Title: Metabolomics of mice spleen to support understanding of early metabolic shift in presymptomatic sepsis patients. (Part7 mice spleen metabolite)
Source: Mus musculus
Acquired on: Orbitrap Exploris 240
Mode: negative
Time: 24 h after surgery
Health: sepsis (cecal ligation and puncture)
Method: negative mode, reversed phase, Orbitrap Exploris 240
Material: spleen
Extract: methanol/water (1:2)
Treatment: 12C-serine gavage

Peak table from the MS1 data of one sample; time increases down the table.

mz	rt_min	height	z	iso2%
379.156	8.97	2.8e5	1	-
447.144	8.97	1.3e5	-	-
457.099	8.97	1.2e5	-	-
396.146	8.97	9.9e4	-	-
593.074	8.97	5.4e4	-	-
327.831	8.97	4.5e4	-	-
89.941	8.97	3.7e4	-	-
661.062	8.98	5.4e4	-	-
251.914	8.98	4.3e4	-	-
515.131	8.98	4.2e4	-	-
133.907	8.99	2.1e5	-	-
219.951	8.99	1.3e5	-	-
223.901	8.99	1.2e5	-	-
102.934	8.99	9.8e4	-	-
474.193	8.99	4.4e4	-	-
132.923	8.99	4.2e4	-	-
262.859	8.99	4.1e4	-	-
500.784	8.99	4.1e4	-	-
496.790	8.99	4.1e4	-	-
350.858	8.99	3.9e4	-	-
486.786	9.02	4.5e4	-	-
266.896	9.02	3.7e4	-	-
342.854	9.02	3.6e4	-	-
293.179	9.03	5.7e4	-	-
324.835	9.03	4.8e4	-	-
294.880	9.03	4.2e4	-	-
408.101	9.05	2.2e5	-	-
398.072	9.05	1.1e5	-	-
400.069	9.05	7.9e4	-	-
410.098	9.05	7.8e4	-	-
431.107	9.05	5.6e4	-	-
515.823	9.05	4.7e4	-	-
130.984	9.05	3.9e4	-	-
418.130	9.07	1.2e5	-	-
489.175	9.07	5.3e4	-	-
141.936	9.07	4.3e4	-	-
514.148	9.08	1.3e5	1	-
421.188	9.08	5.9e4	-	-
738.022	9.08	5.2e4	-	-
444.166	9.08	4.1e4	-	-
